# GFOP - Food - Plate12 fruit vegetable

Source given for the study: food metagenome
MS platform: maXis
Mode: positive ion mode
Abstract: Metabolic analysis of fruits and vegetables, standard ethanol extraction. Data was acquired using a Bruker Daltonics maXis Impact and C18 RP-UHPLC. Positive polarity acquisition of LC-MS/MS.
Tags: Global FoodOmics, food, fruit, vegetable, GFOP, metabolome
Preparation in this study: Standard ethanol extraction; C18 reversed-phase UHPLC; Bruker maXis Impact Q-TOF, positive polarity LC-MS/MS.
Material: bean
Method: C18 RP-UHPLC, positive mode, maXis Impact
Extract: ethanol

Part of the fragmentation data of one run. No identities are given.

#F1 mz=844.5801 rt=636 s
117.0920 (3), 157.1039 (4), 175.1310 (3), 186.1216 (4), 447.2930 (3), 563.3795 (3), 603.5403 (3), 679.4597 (3), 737.5154 (2), 790.1899 (2), 790.5238 (3), 841.5402 (2), 844.5809 (100)

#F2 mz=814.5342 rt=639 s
184.0691 (4), 417.2484 (4), 475.2882 (4), 533.3231 (4), 591.3668 (4), 649.4266 (4), 685.6190 (7), 686.6205 (4), 687.6310 (4), 707.4544 (4), 791.5333 (3), 792.0378 (3), 812.5673 (3), 814.5344 (100)

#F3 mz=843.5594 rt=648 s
87.0457 (6), 200.1206 (2), 203.1308 (3), 417.2460 (2), 475.2886 (4), 533.3297 (3), 591.3743 (4), 599.4943 (3), 600.5086 (2), 649.4128 (4), 707.4514 (3), 765.5012 (5), 823.5448 (2), 843.5573 (100)

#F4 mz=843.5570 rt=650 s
87.0466 (4), 200.1230 (3), 417.2480 (5), 475.2871 (5), 533.3280 (5), 534.3375 (3), 573.4924 (3), 591.3750 (4), 599.5081 (4), 649.4249 (3), 707.4600 (5), 765.5027 (3), 823.5403 (3), 843.5555 (100)

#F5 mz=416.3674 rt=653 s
150.0675 (21), 151.0759 (100), 152.0813 (18), 191.1081 (18), 416.3678 (26)

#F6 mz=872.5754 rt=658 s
87.0443 (2), 200.1228 (3), 417.2506 (4), 475.2927 (2), 533.3311 (4), 591.3671 (3), 592.3826 (2), 649.4211 (4), 707.4570 (4), 765.5041 (2), 823.5433 (2), 870.0983 (3), 870.6099 (4), 872.5801 (100)

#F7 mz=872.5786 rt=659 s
87.0452 (3), 200.1221 (2), 417.2449 (6), 475.2900 (5), 533.3291 (5), 591.3707 (3), 649.4053 (4), 707.4541 (3), 765.4987 (4), 766.5083 (2), 849.5641 (2), 870.1007 (3), 870.6030 (2), 872.5783 (100)

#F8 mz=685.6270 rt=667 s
384.3257 (50), 385.3348 (15), 386.3447 (100), 387.3460 (39), 401.3507 (17), 403.3714 (22), 457.1953 (12), 513.2568 (19), 515.2624 (7), 569.3234 (12), 570.3228 (7), 625.3826 (13), 667.6032 (19), 668.6165 (8)

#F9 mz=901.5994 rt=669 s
200.1194 (3), 305.9842 (5), 417.2448 (3), 475.2913 (4), 533.3299 (5), 591.3766 (6), 649.4195 (6), 650.4181 (3), 707.4526 (5), 765.4970 (3), 881.5824 (3), 899.1152 (3), 899.6038 (3), 901.5969 (100)

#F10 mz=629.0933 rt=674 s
409.2709 (4), 438.2932 (4), 505.3389 (5), 629.0965 (100)

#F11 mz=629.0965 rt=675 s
380.2454 (5), 389.2537 (5), 467.3162 (3), 621.4224 (5), 626.4106 (5), 629.0964 (100)

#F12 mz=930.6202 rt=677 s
157.1256 (4), 175.1332 (4), 417.2478 (5), 475.2915 (6), 505.3387 (4), 533.3427 (5), 591.3937 (3), 649.4250 (6), 650.4079 (4), 765.5005 (4), 881.5717 (3), 928.1332 (4), 928.6359 (4), 930.6215 (100)

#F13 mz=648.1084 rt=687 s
337.1058 (14), 338.1153 (3), 447.2959 (5), 632.0916 (3), 648.1093 (100)

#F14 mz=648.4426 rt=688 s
337.1088 (8), 389.2492 (3), 409.2633 (3), 447.2927 (3), 505.3386 (3), 563.3773 (2), 621.4345 (2), 622.4110 (2), 632.0804 (3), 645.7000 (2), 648.4393 (100)

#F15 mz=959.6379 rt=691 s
117.0926 (2), 417.2485 (3), 475.2924 (2), 505.3346 (2), 533.3300 (4), 621.4023 (2), 649.4158 (6), 707.4479 (4), 765.4976 (3), 823.5270 (3), 882.5932 (3), 957.1630 (7), 957.6636 (5), 959.6403 (100)

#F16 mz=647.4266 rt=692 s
337.1069 (17), 389.2507 (6), 438.2881 (7), 467.3116 (6), 621.4198 (6), 632.0909 (7), 645.4183 (5), 645.6764 (18), 647.4211 (100)

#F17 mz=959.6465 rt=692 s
186.1254 (5), 203.1238 (2), 417.2469 (2), 475.2892 (4), 533.3304 (3), 534.3342 (3), 591.3741 (3), 649.4109 (4), 707.4584 (5), 765.4907 (3), 823.5457 (5), 957.1595 (4), 957.6871 (3), 959.6395 (100)

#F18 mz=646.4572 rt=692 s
337.1043 (60), 389.2520 (46), 429.2911 (43), 438.2937 (61), 447.2940 (84), 467.3074 (64), 632.0834 (100), 632.4205 (86)

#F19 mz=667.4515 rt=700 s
117.0920 (5), 667.4556 (100)

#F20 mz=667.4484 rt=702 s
389.2535 (4), 438.2996 (3), 447.2946 (4), 496.3580 (3), 563.3875 (3), 649.4146 (3), 651.4351 (7), 667.4500 (100)

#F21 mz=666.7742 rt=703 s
331.2039 (4), 365.2250 (4), 417.2556 (4), 423.2731 (8), 438.2915 (4), 447.2891 (5), 452.7868 (4), 505.3381 (5), 533.3312 (4), 621.4330 (5), 651.7668 (6), 652.1004 (4), 666.7717 (100)

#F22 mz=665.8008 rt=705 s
136.0565 (40), 380.7477 (53), 423.2659 (51), 438.7880 (45), 447.2997 (41), 452.2894 (44), 496.3290 (52), 533.3280 (42), 539.3413 (60), 621.4270 (49), 651.4445 (97), 651.7765 (85), 652.1031 (100), 663.4632 (79)

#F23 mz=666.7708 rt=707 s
117.0907 (7), 313.1962 (6), 351.2271 (9), 380.2477 (6), 389.2527 (10), 394.2415 (5), 438.2917 (8), 438.7976 (7), 447.2912 (7), 533.3244 (9), 651.4362 (6), 651.7617 (9), 652.0913 (6), 666.7716 (100)

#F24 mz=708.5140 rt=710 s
439.2031 (7), 440.2130 (5), 495.2671 (64), 496.2697 (26), 551.3299 (97), 552.3359 (38), 553.3318 (5), 607.3935 (100), 608.3988 (46), 609.3956 (9), 663.4567 (85), 664.4584 (52), 665.4675 (10)

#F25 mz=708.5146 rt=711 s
439.2053 (14), 440.2130 (6), 495.2669 (75), 496.2683 (30), 497.2654 (4), 551.3302 (96), 552.3336 (31), 553.3438 (5), 607.3946 (100), 608.4000 (37), 609.3974 (12), 663.4558 (76), 664.4598 (34), 665.4586 (6)

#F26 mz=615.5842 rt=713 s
612.3982 (5), 615.5801 (100)

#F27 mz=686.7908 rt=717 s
417.2408 (6), 423.2706 (4), 467.3128 (4), 475.2922 (5), 533.3350 (5), 534.3302 (4), 560.5132 (4), 670.7864 (8), 671.4468 (8), 686.7942 (100)

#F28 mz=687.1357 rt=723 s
389.2516 (2), 409.2736 (4), 438.2887 (5), 447.2945 (2), 475.2928 (2), 505.3338 (3), 615.5004 (3), 616.4973 (3), 671.1230 (3), 679.4671 (2), 685.4428 (29), 685.6122 (2), 687.1373 (100)

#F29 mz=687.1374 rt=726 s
117.0939 (2), 351.2216 (2), 380.2485 (4), 409.7753 (2), 447.3017 (2), 467.3044 (2), 496.8324 (2), 505.3392 (3), 525.3498 (4), 622.4302 (3), 685.4410 (21), 685.6203 (2), 687.1346 (100)

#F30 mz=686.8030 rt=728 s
429.2840 (4), 447.2679 (3), 467.3050 (3), 615.4999 (14), 616.4963 (9), 679.4656 (3), 686.8040 (100)
